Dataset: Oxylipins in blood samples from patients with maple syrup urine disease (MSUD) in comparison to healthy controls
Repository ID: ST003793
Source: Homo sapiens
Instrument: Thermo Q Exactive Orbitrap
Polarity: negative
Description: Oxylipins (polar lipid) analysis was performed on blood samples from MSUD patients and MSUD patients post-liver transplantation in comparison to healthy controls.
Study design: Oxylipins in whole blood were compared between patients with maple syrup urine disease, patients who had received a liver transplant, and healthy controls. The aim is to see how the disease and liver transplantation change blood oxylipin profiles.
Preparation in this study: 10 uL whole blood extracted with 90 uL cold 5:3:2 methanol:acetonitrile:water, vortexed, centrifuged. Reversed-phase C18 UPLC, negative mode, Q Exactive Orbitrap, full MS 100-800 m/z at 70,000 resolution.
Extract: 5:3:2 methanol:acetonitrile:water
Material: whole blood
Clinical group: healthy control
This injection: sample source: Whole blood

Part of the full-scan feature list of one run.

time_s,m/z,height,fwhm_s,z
79,201.113,7.4e4,11,-
79,556.245,8.4e4,11,-
79,361.874,7.8e4,11,-
79,479.970,6.9e4,5,-
79,227.092,6.0e4,5,-
79,164.934,1.7e5,64,-
79,456.201,1.4e5,11,-
79,524.939,1.2e5,60,-
79,343.973,1.0e5,4,-
79,199.883,9.5e4,45,-
79,154.897,7.5e4,7,-
79,320.872,7.1e4,19,-
79,118.931,6.5e4,8,-
79,214.108,6.0e4,2,-
79,199.892,6.0e4,4,-
80,255.135,2.8e5,37,-
80,164.947,2.2e5,66,-
80,128.070,1.2e5,57,-
80,213.124,1.2e5,41,-
80,166.086,9.7e4,21,-
80,197.129,7.5e4,12,-
80,268.130,7.4e4,7,-
80,216.124,1.2e5,20,-
80,327.936,6.8e4,6,-
80,263.152,6.1e4,4,-
81,377.921,8.6e4,12,-
81,171.113,7.5e4,15,-
81,497.335,6.4e4,6,-
81,198.885,6.1e4,4,-
81,275.152,6.4e4,2,-
82,287.952,6.6e4,4,-
82,132.065,1.5e5,19,-
82,188.856,6.8e4,13,-
82,202.083,7.6e4,12,-
82,282.146,7.3e4,19,-
82,110.060,6.1e4,2,-
83,418.166,2.2e5,17,-
84,154.086,1.9e5,52,-
84,256.130,1.8e5,51,-
84,184.097,1.5e5,33,-
84,210.124,1.2e5,55,-
84,210.077,1.0e5,11,-
84,207.113,9.0e4,30,-
84,209.129,8.7e4,24,-
84,229.119,7.7e4,24,-
84,270.146,7.3e4,12,-
84,214.083,6.7e4,5,-
84,197.093,3.4e5,56,-
84,169.097,3.0e5,57,-
84,183.113,1.8e5,52,-
84,222.124,1.5e5,57,-
84,192.114,1.4e5,58,-
84,146.024,9.3e4,11,-
84,266.151,8.1e4,7,-
84,173.092,7.9e4,17,-
84,492.203,6.3e4,6,-
84,439.130,6.1e4,2,-
85,170.093,1.9e5,56,-
85,140.058,7.5e4,17,-
86,248.900,1.1e5,59,-
86,172.097,1.3e5,22,-
86,139.086,1.0e5,53,-
87,276.128,1.2e5,16,-
87,767.297,9.2e4,11,-
87,353.840,7.0e4,15,-
87,211.001,6.4e4,4,-
87,146.081,1.8e5,53,-
87,203.001,1.6e5,20,-
87,223.108,8.2e4,25,-
87,146.982,6.2e4,2,-
87,140.034,6.3e4,5,-
88,275.152,6.4e4,5,-
88,180.066,5.9e4,1,-
88,243.135,9.2e4,21,-
88,241.109,6.5e4,4,-
88,199.108,1.3e5,55,-
88,560.158,1.1e5,15,-
88,207.124,6.7e4,2,-
88,322.887,6.3e4,5,-
89,256.120,7.5e4,2,-
89,118.931,7.0e4,6,-
89,126.066,6.4e4,4,-
89,126.074,6.2e4,2,-
90,490.187,8.5e4,13,-
90,232.998,8.4e4,38,-
90,182.093,3.9e5,58,-
90,446.160,1.3e5,16,-
90,170.081,9.5e4,40,-
90,227.104,9.2e4,42,-
90,250.120,8.8e4,31,-
90,274.131,7.9e4,4,-
90,266.151,7.5e4,5,-
90,548.229,7.0e4,5,-
90,205.098,6.7e4,2,-
90,139.061,6.2e4,5,-
90,176.082,3.9e5,64,-
90,198.088,3.1e5,57,-
90,154.097,1.4e5,58,-
90,252.135,8.6e4,35,-
90,361.104,7.8e4,4,-
